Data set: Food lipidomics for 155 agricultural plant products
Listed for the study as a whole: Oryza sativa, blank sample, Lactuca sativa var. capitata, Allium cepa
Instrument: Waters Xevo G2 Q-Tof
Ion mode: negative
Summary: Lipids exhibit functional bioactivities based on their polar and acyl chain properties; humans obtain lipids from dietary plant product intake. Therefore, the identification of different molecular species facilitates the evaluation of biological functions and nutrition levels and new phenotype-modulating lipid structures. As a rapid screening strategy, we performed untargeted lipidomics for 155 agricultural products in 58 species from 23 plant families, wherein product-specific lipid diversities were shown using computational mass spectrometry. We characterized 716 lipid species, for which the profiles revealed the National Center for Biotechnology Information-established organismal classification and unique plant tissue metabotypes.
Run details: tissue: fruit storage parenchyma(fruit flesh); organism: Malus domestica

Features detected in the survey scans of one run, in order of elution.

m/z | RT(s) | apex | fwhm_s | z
324.714 | 223 | 1.7e2 | 5 | -
975.373 | 224 | 1.7e2 | 4 | -
926.424 | 224 | 1.4e2 | 2 | -
692.431 | 224 | 2.1e2 | 4 | -
693.446 | 225 | 3.4e2 | 6 | -
142.883 | 225 | 2.8e2 | 11 | -
320.716 | 225 | 2.6e2 | 3 | -
322.718 | 225 | 2.3e2 | 7 | -
670.465 | 225 | 3.0e2 | 8 | -
101.938 | 225 | 2.1e2 | 6 | -
191.025 | 225 | 1.2e2 | 9 | -
134.894 | 225 | 1.2e2 | 5 | -
144.880 | 226 | 4.3e2 | 6 | -
870.526 | 226 | 2.1e2 | 5 | -
895.401 | 226 | 1.5e2 | 6 | -
121.038 | 227 | 4.3e2 | 6 | -
796.566 | 228 | 3.4e2 | 5 | -
843.478 | 230 | 4.3e2 | 3 | -
843.538 | 230 | 2.2e2 | 6 | -
786.548 | 230 | 2.1e2 | 6 | -
137.006 | 230 | 1.2e2 | 7 | -
828.534 | 230 | 1.8e2 | 4 | -
136.056 | 230 | 1.4e2 | 3 | -
136.044 | 230 | 1.2e2 | 5 | -
840.434 | 230 | 9.8e1 | 7 | -
837.413 | 230 | 9.8e1 | 6 | -
860.540 | 231 | 2.8e2 | 2 | -
671.457 | 231 | 2.5e2 | 4 | -
110.038 | 231 | 1.0e2 | 6 | -
834.454 | 232 | 3.0e2 | 3 | -
331.949 | 232 | 1.8e2 | 1 | -
842.540 | 232 | 1.7e2 | 4 | -
1027.587 | 232 | 1.0e2 | 5 | -
859.548 | 232 | 4.4e2 | 2 | -
732.513 | 232 | 4.1e2 | 3 | -
159.978 | 232 | 3.1e2 | 5 | -
876.500 | 232 | 2.7e2 | 2 | -
698.470 | 232 | 1.9e2 | 2 | -
695.469 | 232 | 3.7e2 | 7 | -
962.609 | 232 | 3.6e2 | 2 | -
1073.546 | 232 | 2.9e2 | 2 | -
1011.573 | 232 | 2.1e2 | 4 | -
767.526 | 233 | 4.6e2 | 2 | -
693.451 | 233 | 3.7e2 | 4 | -
320.713 | 233 | 3.5e2 | 2 | -
123.059 | 233 | 1.7e2 | 3 | -
734.513 | 233 | 1.6e2 | 2 | -
771.521 | 233 | 1.8e2 | 3 | -
136.893 | 233 | 1.2e2 | 1 | -
1074.602 | 233 | 3.4e2 | 2 | -
144.882 | 233 | 2.7e2 | 4 | -
106.041 | 233 | 1.5e2 | 1 | -
814.519 | 234 | 3.8e2 | 3 | 1
195.812 | 234 | 2.8e2 | 4 | -
812.529 | 234 | 2.5e2 | 3 | -
142.882 | 234 | 1.7e2 | 4 | -
136.052 | 234 | 9.2e1 | 2 | -
912.568 | 234 | 2.7e2 | 4 | -
144.923 | 234 | 2.6e2 | 7 | -
830.591 | 234 | 2.2e2 | 2 | -
732.529 | 234 | 4.7e2 | 3 | -
221.841 | 234 | 1.7e2 | 1 | -
1099.589 | 234 | 4.5e2 | 2 | -
814.529 | 234 | 3.5e2 | 2 | -
1075.621 | 234 | 1.3e2 | 2 | -
977.579 | 235 | 4.6e2 | 2 | -
761.549 | 235 | 2.8e2 | 3 | -
219.848 | 235 | 2.3e2 | 4 | -
227.935 | 235 | 1.5e2 | 3 | -
182.836 | 235 | 9.8e1 | 3 | -
939.579 | 235 | 3.3e2 | 1 | -
136.048 | 235 | 2.3e2 | 3 | -
842.519 | 235 | 2.0e2 | 2 | -
159.973 | 235 | 1.2e2 | 2 | -
299.204 | 235 | 3.1e2 | 2 | -
784.501 | 235 | 2.8e2 | 3 | -
331.954 | 235 | 1.2e2 | 1 | -
200.854 | 235 | 3.5e2 | 2 | -
696.538 | 235 | 2.9e2 | 2 | -
1074.640 | 235 | 2.3e2 | 2 | -
775.537 | 235 | 2.1e2 | 2 | -
227.944 | 235 | 1.6e2 | 2 | -
746.509 | 236 | 2.8e2 | 3 | -
322.713 | 236 | 2.6e2 | 3 | -
134.015 | 236 | 2.6e2 | 4 | -
696.479 | 236 | 2.0e2 | 2 | -
123.055 | 236 | 1.2e2 | 3 | -
669.449 | 236 | 4.6e2 | 6 | -
777.546 | 236 | 3.8e2 | 2 | 1
786.527 | 236 | 2.4e2 | 3 | -
221.903 | 236 | 1.8e2 | 2 | -
975.590 | 236 | 3.9e2 | 2 | -
669.437 | 236 | 3.1e2 | 2 | -
106.037 | 236 | 1.9e2 | 2 | -
130.038 | 236 | 1.0e2 | 1 | -
695.470 | 237 | 4.6e2 | 2 | -
692.419 | 237 | 2.6e2 | 2 | -
124.048 | 237 | 1.3e2 | 1 | -
777.537 | 237 | 1.4e2 | 2 | -
320.718 | 237 | 2.5e2 | 4 | -
